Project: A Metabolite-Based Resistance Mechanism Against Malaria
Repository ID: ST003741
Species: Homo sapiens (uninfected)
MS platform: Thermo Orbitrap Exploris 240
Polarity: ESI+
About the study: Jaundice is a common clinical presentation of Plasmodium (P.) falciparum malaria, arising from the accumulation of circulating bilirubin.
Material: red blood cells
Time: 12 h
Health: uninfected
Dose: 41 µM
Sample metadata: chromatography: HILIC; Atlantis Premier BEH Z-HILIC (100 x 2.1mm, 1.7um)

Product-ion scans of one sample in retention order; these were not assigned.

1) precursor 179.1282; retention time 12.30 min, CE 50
++++, >70%: [42.4554	44.5454	48.5459	53.1798	60.3109	62.7339]

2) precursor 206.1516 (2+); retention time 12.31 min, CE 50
++++, >70%: [206.1520]
++, 10-30%: [58.0651	60.0808	70.0652	84.0808	241.1545]
+, <10%: [53.4147	66.0892	72.7447	105.5923	115.5226	309.9504	380.7491	405.5118]

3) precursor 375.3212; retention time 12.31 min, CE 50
++++, >70%: [59.1278	71.7896	89.8428	94.5936	107.2445	228.4164]

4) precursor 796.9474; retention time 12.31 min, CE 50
++++, >70%: [1388.8070	5997.4019]

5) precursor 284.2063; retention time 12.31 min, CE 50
++++, >70%: [50.0249	72.7799	112.4924	136.4599	140.5646]

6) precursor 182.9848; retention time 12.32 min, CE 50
++++, >70%: [43.3309	44.5866	46.5867	48.3513	53.0142	62.1931	78.1311	82.2276	103.2361]

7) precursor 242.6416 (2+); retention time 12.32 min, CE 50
++++, >70%: [58.0651	84.0807	88.0392]
+++, 30-70%: [134.0449	240.1704	306.2179]
++, 10-30%: [67.0543	74.0237	98.0784	128.1079	153.6122	185.1282	195.1495	242.6418	334.2121	351.2378	369.2484]
+, <10%: [99.0079]

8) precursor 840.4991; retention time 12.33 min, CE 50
++++, >70%: [110.0713]
++, 10-30%: [112.9874	385.0768	437.7999]

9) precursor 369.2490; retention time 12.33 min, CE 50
++++, >70%: [58.0652	369.2517]
+++, 30-70%: [84.0807	363.1314]

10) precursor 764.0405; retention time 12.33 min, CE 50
++++, >70%: [136.0621]
++, 10-30%: [94.0307	97.0463	169.1667	171.8829	277.1822	283.9629	442.4583]

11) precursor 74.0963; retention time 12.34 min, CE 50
++++, >70%: [74.0964]
++, 10-30%: [46.0651]

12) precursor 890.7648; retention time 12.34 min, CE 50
++++, >70%: [470.8330	602.4448	665.8364	714.9217	726.3998	736.0104	783.4631	812.4411	839.1603]
+++, 30-70%: [400.5268	427.2978	451.6455	487.0674	651.1633	652.8558	692.6091	825.1426]

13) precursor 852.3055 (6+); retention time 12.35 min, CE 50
++++, >70%: [432.3996	682.0078	945.7247]

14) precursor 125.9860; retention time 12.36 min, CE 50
++++, >70%: [108.0443]
+++, 30-70%: [84.9597]
++, 10-30%: [44.9439]

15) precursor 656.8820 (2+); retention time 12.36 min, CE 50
++++, >70%: [151.8618	157.0851	205.1123	211.8854	221.8949	227.4999	228.4216	286.9497	427.7343	434.4890	485.9134	563.7077	634.1194	915.8473	916.9915	948.5057	1056.2832	1068.2415]

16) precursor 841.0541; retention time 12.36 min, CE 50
++++, >70%: [401.7425	632.0696	757.8923	774.2101]

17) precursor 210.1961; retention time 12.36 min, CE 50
++++, >70%: [151.0389	191.0607	192.0997]
+++, 30-70%: [61.9045	116.0328]

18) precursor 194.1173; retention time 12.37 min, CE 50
++++, >70%: [135.0441]
+++, 30-70%: [194.1174]
++, 10-30%: [58.0652	107.0494]
+, <10%: [124.9723]

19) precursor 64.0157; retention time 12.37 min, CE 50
++++, >70%: [40.0151	40.0386	41.6706	44.4048	44.5688	46.0247	47.3350	47.4315	47.8232	48.2215	51.7073	52.4239	54.2320	57.1619	57.2833	58.3559	60.5181	61.8904]

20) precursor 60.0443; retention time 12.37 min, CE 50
++++, >70%: [60.0444]
+++, 30-70%: [43.0178]
+, <10%: [42.0338	57.3048]

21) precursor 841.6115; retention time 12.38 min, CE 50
++++, >70%: [531.3196	767.4366]

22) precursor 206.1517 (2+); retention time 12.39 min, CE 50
++++, >70%: [206.1524]
+++, 30-70%: [58.0652	84.0806]
++, 10-30%: [60.0809	70.0651]
+, <10%: [63.8125	63.9242	117.8540	150.3333	204.3312	344.3585]

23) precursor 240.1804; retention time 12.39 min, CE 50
++++, >70%: [65.1153]

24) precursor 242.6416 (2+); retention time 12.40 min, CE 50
++++, >70%: [58.0651	84.0808	88.0392]
+++, 30-70%: [240.1708	242.6421	306.2176]
++, 10-30%: [67.0542	74.0236	98.0782	128.1071	134.0448	153.6126	185.1287	195.1489	334.2130	351.2399	369.2496]
+, <10%: [116.0342]

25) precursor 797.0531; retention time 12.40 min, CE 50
++++, >70%: [474.7069	535.5141	542.2311	542.8627	574.6342	597.0139	604.5249	621.3668	639.6705	642.1777	652.0968	663.8482	692.0626	793.0510]
+++, 30-70%: [414.7719	434.4794	444.5214]

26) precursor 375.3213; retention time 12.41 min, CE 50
++++, >70%: [62.0916	64.8535	69.4343	210.6636]

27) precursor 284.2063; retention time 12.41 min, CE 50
++++, >70%: [54.2984	62.2978	77.5084	83.9407	94.1542	94.7692	114.1387	121.2538]

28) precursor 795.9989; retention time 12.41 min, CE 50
++++, >70%: [133.4759	466.5832]

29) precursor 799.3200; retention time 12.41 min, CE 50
++++, >70%: [84.0809	110.0716]
+++, 30-70%: [86.0963	120.0811]
++, 10-30%: [100.9689	129.1029	272.9005	291.9248]

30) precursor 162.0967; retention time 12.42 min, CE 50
++++, >70%: [115.0880]
++, 10-30%: [44.5002	47.0487	116.6474	117.5780	124.6392	128.4882	129.6647	143.5541]
